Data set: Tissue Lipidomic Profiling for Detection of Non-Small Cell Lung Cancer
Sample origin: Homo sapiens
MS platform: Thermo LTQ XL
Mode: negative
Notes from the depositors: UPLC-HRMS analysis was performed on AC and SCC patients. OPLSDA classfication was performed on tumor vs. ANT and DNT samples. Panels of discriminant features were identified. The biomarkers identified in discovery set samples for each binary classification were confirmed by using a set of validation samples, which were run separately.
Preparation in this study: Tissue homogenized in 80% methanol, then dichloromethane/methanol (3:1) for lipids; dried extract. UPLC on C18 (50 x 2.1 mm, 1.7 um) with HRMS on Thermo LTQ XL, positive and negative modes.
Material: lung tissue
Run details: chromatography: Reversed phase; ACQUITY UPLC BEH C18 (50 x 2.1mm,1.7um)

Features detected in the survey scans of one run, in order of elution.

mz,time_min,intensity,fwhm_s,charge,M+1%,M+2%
125.8989,8.62,5.9e4,13,-,-,-
247.0623,8.62,5.4e4,31,-,-,-
762.5305,8.64,2.8e5,17,1,48,-
602.5199,8.64,1.2e5,34,-,-,-
997.6445,8.64,1.1e5,14,-,-,-
687.5170,8.64,9.0e4,21,-,-,-
1016.6724,8.64,6.9e4,12,-,-,-
1001.6418,8.66,1.3e5,35,1,61,-
1009.6481,8.66,1.1e5,38,1,52,66
229.0250,8.66,7.1e4,326,-,-,-
867.5790,8.66,6.9e4,15,-,-,-
211.0255,8.66,6.4e4,135,-,-,-
313.2386,8.66,5.4e4,16,-,-,-
777.6125,8.68,4.0e5,22,-,-,-
840.6131,8.68,2.7e5,20,1,53,-
205.0348,8.68,6.6e4,9,-,-,-
1032.6666,8.68,6.0e4,13,-,-,-
857.5199,8.68,5.3e4,16,-,-,-
784.5117,8.70,6.1e4,20,-,-,-
125.0231,8.70,6.1e4,10,-,-,-
771.5184,8.70,5.9e4,12,-,-,-
666.4335,8.72,7.9e4,15,-,-,-
866.6298,8.72,7.4e4,16,-,-,-
145.0032,8.72,5.9e4,60,-,-,-
326.0809,8.72,5.9e4,29,-,-,-
224.0461,8.72,5.4e4,12,-,-,-
889.5816,8.74,6.3e5,27,1,54,18
792.5527,8.74,5.8e5,14,1,42,14
1151.7042,8.74,1.7e5,35,-,-,-
778.6194,8.74,1.7e5,24,-,-,-
193.0229,8.74,1.6e5,43,-,-,-
249.0418,8.74,9.5e4,42,-,-,-
142.0498,8.74,9.1e4,102,-,-,-
1027.6451,8.74,8.9e4,20,-,-,-
220.0621,8.74,5.5e4,10,-,-,-
381.0845,8.76,8.8e5,25,-,-,-
279.0528,8.76,2.8e5,42,-,-,-
380.0884,8.76,2.3e5,27,-,-,-
215.8371,8.76,9.3e4,94,-,-,-
360.7148,8.76,6.8e4,48,-,-,-
231.9312,8.78,3.5e5,46,-,-,-
187.9411,8.78,2.4e5,44,-,-,-
351.0740,8.78,1.5e5,24,-,-,-
853.6079,8.78,1.2e5,17,-,-,-
1101.6887,8.78,8.3e4,30,-,-,-
197.1378,8.78,7.2e4,27,-,-,-
313.2387,8.78,6.4e4,272,-,-,-
666.0599,8.78,5.8e4,31,-,-,-
111.0074,8.80,4.8e5,56,-,-,-
154.9974,8.80,2.0e5,44,-,-,-
788.6234,8.80,1.4e5,8,-,-,-
665.4211,8.80,6.5e4,12,-,-,-
293.0685,8.80,6.3e4,59,-,-,-
187.0140,8.80,6.3e4,15,-,-,-
469.0213,8.80,5.4e4,6,-,-,-
903.6239,8.82,1.4e5,22,1,69,-
382.0882,8.82,1.3e5,27,-,-,-
117.0195,8.82,9.8e4,50,-,-,-
362.7146,8.82,7.2e4,99,-,-,-
814.5612,8.84,9.2e5,49,1,52,17
141.0195,8.84,3.9e5,306,-,-,-
1130.6635,8.84,1.0e5,10,-,-,-
759.5193,8.84,9.0e4,20,-,-,-
701.5156,8.84,7.6e4,17,-,-,-
208.0257,8.84,7.2e4,43,-,-,-
189.0297,8.84,7.0e4,23,-,-,-
190.0249,8.84,5.2e4,12,-,-,-
278.0928,8.85,3.1e5,100,-,-,-
1152.7070,8.85,1.2e5,42,1,59,-
186.1127,8.85,7.6e4,51,-,-,-
233.1543,8.85,7.3e4,158,-,-,-
1010.6542,8.85,5.3e4,8,-,-,-
325.0777,8.87,3.5e5,59,-,-,-
130.0497,8.87,6.2e4,81,-,-,-
144.0654,8.87,6.0e4,280,-,-,-
134.0460,8.87,5.3e4,24,-,-,-
1127.7051,8.89,1.0e5,22,1,78,-
217.0155,8.89,9.2e4,37,-,-,-
325.0946,8.89,6.1e4,80,-,-,-
625.5168,8.89,5.4e4,21,-,-,-
793.5833,8.91,6.2e5,21,1,23,-
613.5165,8.91,2.7e5,17,1,43,-
586.4978,8.91,1.4e5,17,1,37,-
664.4176,8.91,1.1e5,21,-,-,-
265.0734,8.91,8.8e4,76,-,-,-
225.0412,8.91,7.7e4,67,-,-,-
193.0511,8.91,7.4e4,302,-,-,-
596.5264,8.93,5.6e5,19,1,38,11
193.0974,8.93,6.3e4,86,-,-,-
297.2435,8.93,5.9e4,20,-,-,-
790.6169,8.95,1.5e5,10,-,-,-
664.5137,8.95,1.5e5,20,1,39,-
988.6419,8.95,9.7e4,38,1,68,-
149.9934,8.95,5.5e4,20,-,-,-
788.5795,8.97,8.1e5,22,1,44,-
712.5291,8.97,4.3e5,17,-,-,-
838.5984,8.97,2.5e5,19,1,52,-
1040.6733,8.97,2.0e5,22,1,69,33
191.0097,8.97,8.1e4,48,-,-,-
1014.6501,8.97,8.0e4,7,-,-,-
